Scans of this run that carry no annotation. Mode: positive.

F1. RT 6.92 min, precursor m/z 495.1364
334.0989 ... 131;
333.0959 ... 999;
331.0836 ... 157;
183.0310 ... 127;
177.0538 ... 86;
147.0434 ... 53

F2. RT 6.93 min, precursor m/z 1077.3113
539.1737 ... 43;
521.1586 ... 57;
378.1271 ... 65;
377.1270 ... 280;
359.1170 ... 101;
341.0957 ... 77;
339.0988 ... 51;
183.0696 ... 115;
178.0602 ... 107;
177.0554 ... 999

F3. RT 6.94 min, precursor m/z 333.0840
217.1235 ... 51;
211.1037 ... 51;
184.0348 ... 124;
183.0294 ... 999;
181.0211 ... 72;
178.0517 ... 77;
177.0550 ... 396;
169.0093 ... 109;
168.0066 ... 210;
151.0825 ... 90;
147.0470 ... 288;
145.0268 ... 146;
135.0828 ... 52;
125.0640 ... 67;
95.1003 ... 51;
83.0473 ... 72

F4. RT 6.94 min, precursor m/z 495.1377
334.1007 ... 175;
333.0974 ... 999;
332.0822 ... 40;
331.0793 ... 109;
183.0281 ... 111;
177.0605 ... 49;
173.0464 ... 43;
151.0737 ... 56;
147.0472 ... 49

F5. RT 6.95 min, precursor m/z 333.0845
333.0875 ... 109;
231.1358 ... 60;
229.1130 ... 62;
184.0284 ... 93;
183.0291 ... 999;
181.0296 ... 96;
178.0603 ... 56;
177.0943 ... 128;
177.0536 ... 380;
168.0097 ... 100;
157.0563 ... 51;
151.0747 ... 111;
150.0654 ... 101;
148.0482 ... 63;
147.0449 ... 228;
145.0276 ... 154;
137.0618 ... 70;
95.0852 ... 77

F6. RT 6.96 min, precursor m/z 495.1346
335.1012 ... 47;
334.1017 ... 177;
333.2036 ... 60;
333.0958 ... 999;
332.0853 ... 48;
331.0771 ... 79;
183.0321 ... 102;
177.0571 ... 87;
169.0857 ... 47;
151.0777 ... 69;
147.0421 ... 86

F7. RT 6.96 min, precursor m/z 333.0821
261.0817 ... 87;
189.1007 ... 57;
184.0331 ... 165;
183.0294 ... 999;
181.0097 ... 85;
178.0763 ... 57;
177.0886 ... 127;
177.0554 ... 442;
168.0057 ... 165;
151.0725 ... 83;
148.0529 ... 54;
147.0434 ... 204;
145.0285 ... 156;
137.0598 ... 62;
135.0674 ... 70;
123.0785 ... 107;
119.0501 ... 53;
83.0498 ... 50

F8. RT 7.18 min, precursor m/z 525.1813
339.1024 ... 68;
313.1237 ... 42;
295.1143 ... 68;
195.0631 ... 40;
178.0621 ... 101;
177.0554 ... 999;
170.0915 ... 64;
169.0868 ... 413;
152.0781 ... 72;
151.0762 ... 340;
149.0596 ... 44;
145.0255 ... 54;
129.0558 ... 42;
127.0392 ... 86;
125.0587 ... 203;
123.0814 ... 243;
109.0285 ... 44;
81.0725 ... 89

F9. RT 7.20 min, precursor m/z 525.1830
339.1035 ... 64;
313.1287 ... 43;
255.0871 ... 47;
178.0556 ... 77;
177.0558 ... 999;
169.0869 ... 490;
152.0793 ... 86;
151.0743 ... 519;
129.0552 ... 65;
127.0740 ... 47;
127.0393 ... 150;
125.0613 ... 130;
123.0815 ... 333;
109.0621 ... 90;
105.0696 ... 44;
95.0838 ... 66;
79.0523 ... 87

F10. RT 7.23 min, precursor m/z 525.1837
339.1356 ... 57;
313.1263 ... 115;
295.1281 ... 49;
178.0573 ... 156;
177.0555 ... 999;
173.0474 ... 60;
169.0863 ... 558;
151.0758 ... 607;
145.0499 ... 43;
133.0644 ... 62;
127.0387 ... 72;
125.0616 ... 94;
123.0837 ... 167;
109.0650 ... 52;
105.0678 ... 51;
81.0700 ... 43;
79.0536 ... 40

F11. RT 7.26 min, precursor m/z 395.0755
332.1015 ... 52;
207.0662 ... 82;
201.0260 ... 91;
178.0549 ... 200;
177.0569 ... 999;
175.0378 ... 93;
155.0264 ... 62;
147.0418 ... 61;
145.0550 ... 137;
145.0263 ... 227;
137.0697 ... 54;
127.0323 ... 85;
125.0118 ... 104;
107.0481 ... 187

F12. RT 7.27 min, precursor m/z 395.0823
207.0726 ... 153;
185.0194 ... 73;
183.0224 ... 80;
178.0551 ... 97;
177.0551 ... 999;
169.1208 ... 66;
149.0595 ... 55;
145.0296 ... 228;
125.0127 ... 131;
117.0297 ... 88;
107.0479 ... 165;
105.0304 ... 56

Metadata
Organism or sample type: Eremophila linearis
MS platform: micrOTOF-Q II
Preparation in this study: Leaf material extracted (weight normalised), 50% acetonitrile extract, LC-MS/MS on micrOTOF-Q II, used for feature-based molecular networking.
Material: leaf extract
Phylogenetic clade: h
Setting: eremean
Data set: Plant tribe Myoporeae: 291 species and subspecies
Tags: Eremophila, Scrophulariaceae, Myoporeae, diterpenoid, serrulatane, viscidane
